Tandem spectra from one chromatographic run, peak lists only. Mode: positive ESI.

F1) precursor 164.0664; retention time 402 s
vs, above 50% of base peak | 100.0242
s, 15-50% | 82.0137, 118.0348, 123.0402
m, 4-15% | 105.0334, 115.0865, 121.9578, 141.0508, 149.0119

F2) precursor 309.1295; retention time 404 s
vs, above 50% of base peak | 220.9060, 309.1311
s, 15-50% | 202.8952, 221.9069
m, 4-15% | 137.0688, 203.8952, 238.9162, 243.9216
w, below 4% | 76.0216, 81.0704, 113.0706, 147.1171, 220.9270, 245.2332

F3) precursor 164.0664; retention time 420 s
vs, above 50% of base peak | 100.0243
s, 15-50% | 82.0138, 118.0349, 123.0403
m, 4-15% | 105.0336, 115.0866, 141.0508, 149.0123
w, below 4% | 121.9578

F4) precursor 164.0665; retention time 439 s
vs, above 50% of base peak | 100.0243
s, 15-50% | 82.0138, 118.0349, 123.0403
m, 4-15% | 105.0336, 115.0867, 141.0509, 149.0120

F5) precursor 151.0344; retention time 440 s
vs, above 50% of base peak | 88.0042, 97.0095, 111.0202, 119.0635
s, 15-50% | 87.0041, 108.0562, 113.0709, 113.9636, 115.9640, 128.0191
m, 4-15% | 77.9988, 78.9987, 96.0092, 96.0206, 99.0128, 100.0242, 106.0147, 110.0201, 117.0614, 118.0347, 120.0255, 131.9740, 133.9747, 138.9802

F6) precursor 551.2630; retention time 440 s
vs, above 50% of base peak | 551.2659
s, 15-50% | 116.0708
m, 4-15% | 67.0028, 100.9478, 159.9489, 213.2076, 310.0872, 337.2734, 351.0052

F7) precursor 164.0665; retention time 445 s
vs, above 50% of base peak | 100.0243
s, 15-50% | 82.0138, 118.0349, 123.0402
m, 4-15% | 105.0334, 115.0866, 141.0511, 149.0124

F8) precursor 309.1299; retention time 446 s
vs, above 50% of base peak | 309.1307
s, 15-50% | 220.9065
m, 4-15% | 137.0688, 202.8954, 221.9075
w, below 4% | 57.0700, 82.9743, 90.9768, 131.9011, 223.0644, 238.9171, 243.9221

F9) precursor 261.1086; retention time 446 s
vs, above 50% of base peak | 261.1085
s, 15-50% | 173.0232, 201.0724
m, 4-15% | 108.9969, 113.0712, 178.9448, 185.9560, 215.8988

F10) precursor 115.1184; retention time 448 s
vs, above 50% of base peak | 58.0654, 87.0917
m, 4-15% | 56.0498

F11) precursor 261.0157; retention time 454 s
vs, above 50% of base peak | 196.9741, 214.9844, 219.9902
s, 15-50% | 238.0005
m, 4-15% | 113.0706, 178.9465, 191.0121, 201.0708, 261.0157
w, below 4% | 74.0587, 80.9481, 107.0860, 133.8895, 220.9623

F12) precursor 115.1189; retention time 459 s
vs, above 50% of base peak | 58.0654, 87.0917
m, 4-15% | 56.0498

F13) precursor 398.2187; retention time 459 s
vs, above 50% of base peak | 357.1460
s, 15-50% | 115.9643, 133.9748
m, 4-15% | 58.9087, 72.0020, 113.0711, 300.9981, 333.8263
w, below 4% | 52.9319, 56.0148

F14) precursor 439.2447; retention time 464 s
vs, above 50% of base peak | 357.1468
s, 15-50% | 189.0056, 203.0211, 215.0576, 271.0835, 299.1147, 339.1827
m, 4-15% | 170.9954, 174.9900, 185.0110, 199.0255, 213.0423, 217.0363, 217.0537, 241.0733, 273.0790, 289.0946, 312.1098, 335.1516, 337.1664, 355.1771, 373.1872, 397.1999
w, below 4% | 181.0517, 212.0214, 227.0578, 257.0681, 285.0992, 297.0995, 297.1352

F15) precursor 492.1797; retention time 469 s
vs, above 50% of base peak | 428.1390, 446.1506
s, 15-50% | 246.0908, 247.0985, 348.1843, 451.1537
m, 4-15% | 205.0521, 233.0833, 260.1060, 288.1386, 423.1337
w, below 4% | 261.1143, 427.1404

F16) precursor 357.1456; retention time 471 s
vs, above 50% of base peak | 113.0710, 273.2208, 357.1465
s, 15-50% | 192.8562, 239.8865, 255.2087, 257.9261, 292.9131, 310.9015, 315.1906
m, 4-15% | 59.9989, 66.0993, 125.1635

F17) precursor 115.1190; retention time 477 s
vs, above 50% of base peak | 58.0654, 87.0917
m, 4-15% | 56.0498

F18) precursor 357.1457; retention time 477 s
vs, above 50% of base peak | 113.0709, 273.2204, 357.1476
s, 15-50% | 251.8667, 255.2101, 309.9000, 315.2280
m, 4-15% | 126.0897, 317.3857

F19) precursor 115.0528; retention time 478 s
vs, above 50% of base peak | 58.0654, 87.0917
m, 4-15% | 56.0498

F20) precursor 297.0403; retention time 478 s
vs, above 50% of base peak | 113.0709, 215.0113
s, 15-50% | 171.0215, 187.0164, 189.0320, 228.0195, 233.0217
m, 4-15% | 201.0718, 205.0273, 212.0476, 229.0268, 256.0384, 274.0247
w, below 4% | 230.0356, 233.8999, 256.2628

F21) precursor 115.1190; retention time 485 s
vs, above 50% of base peak | 58.0654, 87.0917
m, 4-15% | 56.0498

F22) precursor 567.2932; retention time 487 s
vs, above 50% of base peak | 567.2950
s, 15-50% | 226.9513
m, 4-15% | 61.0638, 90.9768, 158.9640, 549.2531

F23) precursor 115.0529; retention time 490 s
vs, above 50% of base peak | 58.0654, 87.0917
m, 4-15% | 56.0498

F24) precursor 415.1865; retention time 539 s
vs, above 50% of base peak | 116.0528, 172.1154
s, 15-50% | 57.0703, 59.9905
m, 4-15% | 415.1895
w, below 4% | 210.0928

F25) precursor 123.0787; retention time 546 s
vs, above 50% of base peak | 82.0525
m, 4-15% | 123.0788

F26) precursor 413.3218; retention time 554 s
vs, above 50% of base peak | 413.3235
s, 15-50% | 371.1629, 372.1664
w, below 4% | 79.0915, 96.9716, 151.9077, 164.1781

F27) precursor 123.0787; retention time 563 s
vs, above 50% of base peak | 82.0525
m, 4-15% | 81.0447, 123.0799
w, below 4% | 95.0603

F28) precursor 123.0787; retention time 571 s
vs, above 50% of base peak | 82.0525
m, 4-15% | 81.0446, 123.0791
w, below 4% | 54.0342, 95.0601

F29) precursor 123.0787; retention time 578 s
vs, above 50% of base peak | 82.0526
m, 4-15% | 81.0448, 95.0604, 123.0789
w, below 4% | 54.0342

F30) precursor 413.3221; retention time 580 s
vs, above 50% of base peak | 413.3236
m, 4-15% | 371.1626, 372.1652
w, below 4% | 68.9551, 211.8794, 364.7569, 376.8758

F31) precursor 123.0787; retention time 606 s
vs, above 50% of base peak | 82.0525
m, 4-15% | 81.0447, 123.0790
w, below 4% | 54.0342, 95.0602

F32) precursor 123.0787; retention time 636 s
vs, above 50% of base peak | 82.0526
m, 4-15% | 123.0791
w, below 4% | 81.0448

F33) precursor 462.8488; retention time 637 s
vs, above 50% of base peak | 90.9767, 158.9644
s, 15-50% | 122.9245
m, 4-15% | 163.8260, 191.1492, 226.9509, 242.9857, 386.2638
w, below 4% | 56.0490, 74.0305, 150.8764, 160.8150, 299.7719

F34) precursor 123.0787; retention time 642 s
vs, above 50% of base peak | 82.0525
m, 4-15% | 81.0447, 123.0800
w, below 4% | 54.0341

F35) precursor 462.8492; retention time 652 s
vs, above 50% of base peak | 90.9766, 158.9641
m, 4-15% | 96.0365, 99.9448, 109.1481, 122.9245, 406.6882, 410.6834

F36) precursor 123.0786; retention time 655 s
vs, above 50% of base peak | 82.0526
m, 4-15% | 81.0447, 123.0789
w, below 4% | 95.0604

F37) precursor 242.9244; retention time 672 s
vs, above 50% of base peak | 161.0821, 202.1085
s, 15-50% | 106.9505, 220.1189
m, 4-15% | 179.0925, 200.0936
w, below 4% | 120.0557, 142.1592, 174.0773, 175.0968, 201.0992

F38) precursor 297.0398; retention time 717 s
vs, above 50% of base peak | 113.0708, 171.0213, 215.0109
s, 15-50% | 187.0161, 189.0318, 228.0194, 233.0215
m, 4-15% | 205.0267, 212.0476, 230.0349, 256.0373, 274.0244
w, below 4% | 186.0087, 229.0270, 251.0349

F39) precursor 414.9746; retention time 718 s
vs, above 50% of base peak | 113.0708, 187.0165, 363.9645
s, 15-50% | 90.9766, 205.0267, 215.0108, 233.0221, 287.9496, 345.9553, 359.9330
m, 4-15% | 57.9350, 71.0310, 137.0687, 227.0110, 300.8232, 301.9287, 331.9411, 335.9680, 386.8246
w, below 4% | 121.0584

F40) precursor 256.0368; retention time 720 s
vs, above 50% of base peak | 113.0708, 171.0213, 187.0163, 189.0320, 215.0111
s, 15-50% | 233.0217
m, 4-15% | 85.0759, 170.0248, 205.0267, 212.0476, 256.0377

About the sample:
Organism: Equus quagga boehmi
Instrument: Q Exactive
Study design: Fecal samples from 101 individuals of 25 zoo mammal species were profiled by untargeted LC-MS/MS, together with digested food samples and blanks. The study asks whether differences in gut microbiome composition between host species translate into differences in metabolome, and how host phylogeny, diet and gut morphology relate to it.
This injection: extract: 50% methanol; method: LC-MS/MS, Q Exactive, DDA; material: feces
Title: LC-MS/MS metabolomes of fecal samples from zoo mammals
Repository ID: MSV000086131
